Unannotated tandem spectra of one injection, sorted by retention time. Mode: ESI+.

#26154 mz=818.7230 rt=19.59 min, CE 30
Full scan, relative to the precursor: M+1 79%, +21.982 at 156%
(88.112, 100), (129.924, 16), (129.936, 14), (184.073, 39), (196.151, 16)

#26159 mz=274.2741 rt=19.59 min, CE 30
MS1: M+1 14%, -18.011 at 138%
(274.274, 100)

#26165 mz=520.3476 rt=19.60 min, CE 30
(59.060, 40), (88.112, 100), (102.128, 45), (183.980, 35)

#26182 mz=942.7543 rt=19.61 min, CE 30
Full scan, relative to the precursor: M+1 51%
(121.101, 98), (123.793, 96), (159.644, 100), (484.970, 93)

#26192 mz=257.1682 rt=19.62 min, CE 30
(94.046, 11), (116.789, 12), (136.294, 11), (203.337, 10), (257.168, 100)

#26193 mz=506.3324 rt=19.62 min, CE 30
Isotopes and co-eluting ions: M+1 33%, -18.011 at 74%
(88.112, 100), (99.107, 16), (112.778, 14)

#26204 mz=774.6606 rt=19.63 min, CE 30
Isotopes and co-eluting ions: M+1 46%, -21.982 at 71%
(102.128, 65), (107.085, 58), (109.101, 72), (114.014, 43), (121.102, 62), (184.074, 88), (509.095, 52), (517.425, 66), (519.446, 47), (531.444, 74), (533.458, 100), (577.921, 48)

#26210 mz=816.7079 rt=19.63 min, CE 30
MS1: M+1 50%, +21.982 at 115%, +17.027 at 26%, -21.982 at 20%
(102.569, 75), (184.072, 100), (386.598, 98)

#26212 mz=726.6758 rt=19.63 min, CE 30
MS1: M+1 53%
(81.070, 81), (87.923, 45), (95.086, 100), (97.101, 59), (109.101, 89), (121.101, 54), (123.117, 60), (133.101, 59), (267.211, 46), (285.223, 60), (296.295, 78), (303.233, 70), (422.879, 45), (708.682, 77)

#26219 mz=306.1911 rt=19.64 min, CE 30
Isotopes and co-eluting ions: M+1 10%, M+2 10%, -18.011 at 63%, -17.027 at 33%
(56.972, 86), (57.644, 98), (61.748, 100), (77.855, 95), (86.847, 90), (148.477, 92)

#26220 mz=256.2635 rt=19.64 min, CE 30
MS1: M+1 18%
(50.742, 10), (52.292, 9), (137.661, 10), (176.871, 9), (256.263, 100)

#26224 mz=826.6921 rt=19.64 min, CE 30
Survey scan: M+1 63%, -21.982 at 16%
(95.085, 100), (121.101, 72), (123.118, 45), (135.117, 56), (140.983, 46), (184.074, 61), (356.828, 52), (439.663, 47), (583.478, 63), (784.221, 44)

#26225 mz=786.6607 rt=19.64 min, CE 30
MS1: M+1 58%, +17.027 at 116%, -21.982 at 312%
(121.101, 55), (184.074, 55), (298.233, 39), (519.440, 100), (529.427, 46), (546.813, 38)

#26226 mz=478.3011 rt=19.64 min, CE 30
(88.112, 100)

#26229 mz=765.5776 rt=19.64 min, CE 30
(102.127, 100), (103.131, 15), (215.143, 8), (341.375, 10)

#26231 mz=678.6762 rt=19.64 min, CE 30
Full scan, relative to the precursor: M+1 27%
(88.112, 100), (139.034, 49), (143.014, 52), (213.406, 55)

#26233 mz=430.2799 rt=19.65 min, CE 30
(88.112, 100), (111.149, 23), (120.112, 21), (403.187, 23)

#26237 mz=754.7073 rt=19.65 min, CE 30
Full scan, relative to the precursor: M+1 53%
(88.112, 100), (92.116, 99), (119.499, 71), (132.270, 79), (746.053, 84)

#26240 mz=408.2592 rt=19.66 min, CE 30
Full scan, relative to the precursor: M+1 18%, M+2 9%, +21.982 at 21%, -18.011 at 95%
(97.065, 100), (162.142, 80), (176.801, 97), (277.010, 99), (314.087, 80)

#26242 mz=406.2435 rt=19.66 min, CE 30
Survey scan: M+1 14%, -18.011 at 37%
(88.112, 100), (137.096, 26), (314.618, 29)

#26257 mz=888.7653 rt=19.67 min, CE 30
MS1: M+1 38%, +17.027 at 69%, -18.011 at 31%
(159.119, 89), (184.075, 87), (333.901, 77), (390.330, 80), (603.501, 100), (840.417, 96)

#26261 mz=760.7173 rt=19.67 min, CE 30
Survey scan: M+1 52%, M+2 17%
(88.112, 89), (89.060, 100), (102.128, 97), (133.087, 83), (229.991, 36), (409.237, 39)

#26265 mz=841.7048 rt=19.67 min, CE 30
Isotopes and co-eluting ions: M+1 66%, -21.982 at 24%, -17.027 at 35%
(221.976, 93), (242.026, 89), (280.131, 97), (282.147, 89), (318.657, 84), (326.801, 88), (433.283, 100), (493.938, 89), (541.161, 84), (568.820, 83), (598.166, 84), (728.429, 87), (802.898, 99), (825.403, 100)

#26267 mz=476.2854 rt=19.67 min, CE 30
(59.060, 32), (87.876, 28), (88.112, 100), (102.128, 66), (121.129, 32), (133.156, 31), (146.878, 33), (394.700, 29)

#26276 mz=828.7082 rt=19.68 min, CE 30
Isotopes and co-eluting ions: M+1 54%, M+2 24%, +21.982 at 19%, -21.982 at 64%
(146.907, 96), (184.072, 100), (196.977, 83), (275.270, 85), (319.669, 89), (391.061, 85), (397.043, 80), (412.732, 94), (449.923, 89), (484.400, 82), (528.156, 88), (583.258, 81), (712.720, 80), (764.545, 92)

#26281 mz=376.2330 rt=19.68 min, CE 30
(59.060, 29), (74.096, 28), (88.112, 100), (137.015, 25)

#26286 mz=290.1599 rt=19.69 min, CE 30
(95.109, 37), (151.937, 35), (169.087, 100), (186.997, 39), (187.978, 46), (195.241, 42), (205.989, 44), (208.233, 37)

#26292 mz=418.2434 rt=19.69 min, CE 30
(59.060, 33), (61.066, 32), (74.097, 32), (88.112, 100), (109.984, 27), (120.916, 27), (185.790, 29), (395.022, 29)

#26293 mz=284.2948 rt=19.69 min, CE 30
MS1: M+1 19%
(171.041, 14), (230.924, 14), (242.088, 17), (284.295, 100)

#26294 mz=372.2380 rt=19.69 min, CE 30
(72.629, 18), (73.289, 19), (88.112, 100), (171.318, 18), (233.977, 20)

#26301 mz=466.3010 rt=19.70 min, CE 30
(86.064, 62), (88.112, 100), (108.911, 57), (118.968, 53), (141.152, 57)

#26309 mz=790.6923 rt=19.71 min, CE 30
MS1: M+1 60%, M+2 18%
(83.085, 58), (89.060, 78), (101.951, 58), (109.101, 49), (133.086, 75), (184.073, 76), (387.424, 51), (532.449, 56), (547.464, 100)

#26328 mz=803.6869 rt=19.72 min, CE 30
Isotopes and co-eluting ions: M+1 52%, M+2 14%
(130.990, 85), (184.074, 97), (349.010, 100), (788.585, 89)

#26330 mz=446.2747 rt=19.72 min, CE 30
(88.112, 100), (102.128, 22), (177.108, 16), (298.050, 16)

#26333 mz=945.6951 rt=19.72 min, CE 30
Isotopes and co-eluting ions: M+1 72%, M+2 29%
(108.997, 10), (495.707, 9), (584.703, 9), (643.472, 16), (665.456, 11), (945.702, 100)

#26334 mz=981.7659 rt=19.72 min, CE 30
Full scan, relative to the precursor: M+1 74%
(223.856, 100), (401.606, 99), (954.345, 86)

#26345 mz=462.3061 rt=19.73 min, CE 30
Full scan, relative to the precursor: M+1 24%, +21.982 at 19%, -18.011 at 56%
(88.112, 100), (102.128, 70), (178.140, 23), (334.784, 24)

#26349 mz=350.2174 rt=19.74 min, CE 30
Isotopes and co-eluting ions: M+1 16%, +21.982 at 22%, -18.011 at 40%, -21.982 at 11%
(50.606, 89), (106.143, 86), (241.075, 100)

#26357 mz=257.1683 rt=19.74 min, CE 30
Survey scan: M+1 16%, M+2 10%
(55.478, 14), (63.389, 17), (65.300, 16), (66.036, 15), (84.611, 18), (116.489, 15), (116.520, 17), (233.640, 16), (257.166, 100)

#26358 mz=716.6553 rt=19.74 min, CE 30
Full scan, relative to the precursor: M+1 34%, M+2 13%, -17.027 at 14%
(89.060, 100), (89.654, 36), (98.557, 34), (133.086, 89), (230.250, 36)

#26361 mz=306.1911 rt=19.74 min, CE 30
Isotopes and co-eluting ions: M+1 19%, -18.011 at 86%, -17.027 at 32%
(50.972, 93), (58.903, 80), (64.943, 83), (83.086, 100), (86.092, 85)

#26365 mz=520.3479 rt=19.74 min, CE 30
(60.548, 24), (88.112, 100), (96.680, 24), (102.128, 54), (185.583, 25), (245.078, 25)

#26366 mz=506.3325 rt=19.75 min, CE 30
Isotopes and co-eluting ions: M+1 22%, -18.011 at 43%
(88.112, 100), (101.060, 12), (236.521, 13), (414.355, 13)

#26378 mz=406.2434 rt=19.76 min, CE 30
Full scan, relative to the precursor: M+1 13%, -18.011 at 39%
(50.929, 30), (82.928, 25), (88.112, 100), (102.128, 54)

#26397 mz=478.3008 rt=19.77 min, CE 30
(88.112, 100)

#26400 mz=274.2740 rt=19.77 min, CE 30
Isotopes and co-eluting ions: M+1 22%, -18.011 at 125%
(78.064, 16), (85.078, 15), (193.123, 15), (274.274, 100)

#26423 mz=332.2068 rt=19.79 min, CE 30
(58.372, 28), (88.112, 100), (88.456, 30), (149.920, 30), (171.290, 35), (181.213, 32), (201.707, 27)

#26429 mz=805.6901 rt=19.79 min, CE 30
(247.088, 100), (343.998, 90), (455.087, 90)

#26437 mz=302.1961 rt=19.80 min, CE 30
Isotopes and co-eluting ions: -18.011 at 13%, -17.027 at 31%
(121.652, 100)

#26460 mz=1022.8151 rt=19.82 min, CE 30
(310.312, 51), (367.187, 15), (615.539, 100), (616.548, 18)

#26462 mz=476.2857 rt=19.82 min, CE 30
(88.112, 100), (102.127, 31), (307.964, 28), (429.705, 29)

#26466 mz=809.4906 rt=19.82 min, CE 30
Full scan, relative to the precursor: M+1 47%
(102.128, 92), (121.354, 78), (146.738, 98), (403.487, 100), (554.825, 94)

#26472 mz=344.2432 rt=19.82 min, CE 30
(65.256, 19), (70.939, 20), (88.112, 100), (111.603, 25), (126.116, 20)

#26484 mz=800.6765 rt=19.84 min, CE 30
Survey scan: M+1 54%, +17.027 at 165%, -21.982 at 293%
(165.656, 45), (184.073, 94), (533.455, 100), (557.460, 49)

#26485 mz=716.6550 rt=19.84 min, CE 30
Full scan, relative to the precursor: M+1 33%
(89.060, 75), (121.227, 30), (125.404, 33), (133.086, 100), (653.485, 33)

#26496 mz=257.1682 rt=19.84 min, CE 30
(114.872, 12), (192.118, 10), (193.811, 11), (257.168, 100)

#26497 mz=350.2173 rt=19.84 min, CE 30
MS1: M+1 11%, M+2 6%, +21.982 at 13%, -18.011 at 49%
(179.870, 100), (230.141, 90), (253.874, 94), (320.967, 96)

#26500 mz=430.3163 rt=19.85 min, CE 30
(68.220, 19), (72.256, 19), (87.231, 20), (88.112, 100), (94.134, 21), (102.128, 32), (103.034, 20), (106.269, 21)

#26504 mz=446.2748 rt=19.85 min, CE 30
(88.112, 100), (102.128, 29), (138.714, 13), (163.643, 13), (306.596, 20), (424.584, 13)

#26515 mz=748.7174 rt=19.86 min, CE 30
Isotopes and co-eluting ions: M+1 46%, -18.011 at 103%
(88.112, 100), (325.021, 24), (537.862, 27), (648.099, 26)

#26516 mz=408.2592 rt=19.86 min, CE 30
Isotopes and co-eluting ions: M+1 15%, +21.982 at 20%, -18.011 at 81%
(89.060, 79), (123.888, 74), (195.123, 100), (245.912, 64)

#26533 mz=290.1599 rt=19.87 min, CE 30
(148.807, 50), (169.085, 100), (187.977, 71), (205.988, 66)

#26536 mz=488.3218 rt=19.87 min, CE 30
(88.112, 100), (101.080, 23), (102.128, 30), (269.192, 19)

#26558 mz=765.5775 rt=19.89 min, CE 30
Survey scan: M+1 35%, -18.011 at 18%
(102.127, 100), (103.131, 16), (107.871, 6), (135.118, 5), (420.279, 6), (505.427, 6)

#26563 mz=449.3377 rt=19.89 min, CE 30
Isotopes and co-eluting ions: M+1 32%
(59.060, 100), (84.895, 12), (88.112, 46), (219.010, 15)

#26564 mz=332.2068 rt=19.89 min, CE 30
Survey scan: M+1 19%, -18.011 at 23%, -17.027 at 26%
(88.112, 100), (176.192, 56), (274.935, 50), (307.964, 52), (314.357, 69)

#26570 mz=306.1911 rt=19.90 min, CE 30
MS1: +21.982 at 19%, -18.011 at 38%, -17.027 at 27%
(65.254, 76), (84.243, 86), (94.155, 87), (104.880, 81), (120.420, 100), (139.560, 92), (179.635, 93), (206.277, 90), (294.264, 82)

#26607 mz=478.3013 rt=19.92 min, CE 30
(88.112, 100)

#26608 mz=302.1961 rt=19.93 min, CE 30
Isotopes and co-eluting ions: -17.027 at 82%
(69.937, 88), (81.106, 100), (264.072, 85)

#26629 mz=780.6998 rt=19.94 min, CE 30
(88.112, 42), (93.031, 36), (109.102, 40), (118.123, 100), (159.830, 38), (210.195, 33), (375.163, 39), (491.409, 50), (533.459, 70), (541.422, 39), (555.439, 56), (711.184, 44)

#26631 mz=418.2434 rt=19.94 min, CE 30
(88.112, 100), (95.895, 25), (95.903, 20), (102.128, 32)

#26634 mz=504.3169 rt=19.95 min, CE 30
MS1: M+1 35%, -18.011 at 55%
(88.112, 100), (93.343, 18), (102.128, 46), (217.134, 20), (306.540, 15)

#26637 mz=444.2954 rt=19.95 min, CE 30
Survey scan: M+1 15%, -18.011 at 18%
(88.112, 100), (102.128, 69)

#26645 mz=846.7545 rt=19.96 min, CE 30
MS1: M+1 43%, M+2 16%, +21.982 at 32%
(184.074, 100), (438.420, 97)

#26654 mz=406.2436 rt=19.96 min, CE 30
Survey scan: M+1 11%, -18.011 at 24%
(51.681, 24), (83.545, 24), (88.112, 100), (99.044, 25)

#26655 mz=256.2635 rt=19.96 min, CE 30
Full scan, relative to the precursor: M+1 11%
(68.354, 9), (68.822, 8), (194.009, 11), (256.263, 100)

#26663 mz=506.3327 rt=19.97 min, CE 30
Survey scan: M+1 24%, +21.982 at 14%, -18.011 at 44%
(74.097, 11), (88.112, 100), (102.127, 13), (235.098, 11)

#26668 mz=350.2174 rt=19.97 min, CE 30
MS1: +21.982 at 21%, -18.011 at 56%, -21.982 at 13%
(51.388, 92), (61.636, 86), (84.621, 95), (120.116, 96), (153.846, 88), (223.372, 100)

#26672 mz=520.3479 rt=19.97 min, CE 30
(88.112, 100), (102.128, 66), (167.283, 22), (236.984, 22)

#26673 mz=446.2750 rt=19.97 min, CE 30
(62.058, 13), (88.112, 100), (102.128, 38), (231.038, 13)

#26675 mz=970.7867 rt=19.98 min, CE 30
(222.769, 100), (798.731, 98)

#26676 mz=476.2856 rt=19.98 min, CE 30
(88.112, 100), (102.128, 39), (191.863, 18), (250.262, 19)

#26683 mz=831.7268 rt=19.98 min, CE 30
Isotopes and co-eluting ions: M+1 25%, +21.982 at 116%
(165.544, 100)

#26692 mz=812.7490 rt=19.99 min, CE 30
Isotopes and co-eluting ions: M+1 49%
(88.112, 100), (153.333, 18), (156.833, 16)

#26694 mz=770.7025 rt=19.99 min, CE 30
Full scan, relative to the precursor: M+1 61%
(133.103, 87), (277.908, 100), (286.950, 78)

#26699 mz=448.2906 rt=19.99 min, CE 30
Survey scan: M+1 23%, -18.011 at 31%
(56.091, 9), (64.575, 9), (64.868, 9), (88.112, 100), (102.128, 11), (220.275, 9)

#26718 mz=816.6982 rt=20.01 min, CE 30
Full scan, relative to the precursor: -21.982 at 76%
(85.979, 46), (95.086, 57), (121.101, 88), (122.102, 56), (135.117, 100), (184.074, 67), (548.477, 88), (549.491, 61), (557.453, 67), (665.660, 63)

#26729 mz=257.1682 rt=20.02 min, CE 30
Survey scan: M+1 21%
(55.441, 13), (115.679, 12), (135.509, 13), (175.091, 14), (238.418, 15), (257.168, 100)

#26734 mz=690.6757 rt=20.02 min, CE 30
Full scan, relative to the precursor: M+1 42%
(88.112, 70), (95.085, 100), (109.101, 58), (263.237, 94), (320.249, 65), (407.761, 55), (479.770, 63), (598.084, 56), (643.032, 61)

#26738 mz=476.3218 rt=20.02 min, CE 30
(86.034, 22), (88.112, 100), (102.127, 44), (235.090, 21)

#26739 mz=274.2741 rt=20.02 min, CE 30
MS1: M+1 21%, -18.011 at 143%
(97.556, 13), (140.644, 12), (193.759, 12), (213.636, 14), (239.128, 14), (274.274, 100)

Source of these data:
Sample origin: Caenorhabditis elegans
Acquired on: Thermo Orbitrap ID-X Tribrid
Time: day 1 adult
Material: whole worms (day 1 adults)
Method: positive mode lipidomics, C18
Genotype: osm-8(dr170) mutant
Medium: NGM plates with OP50, 51 mM NaCl
Sample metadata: sample source: C.Elegans tissue
Study: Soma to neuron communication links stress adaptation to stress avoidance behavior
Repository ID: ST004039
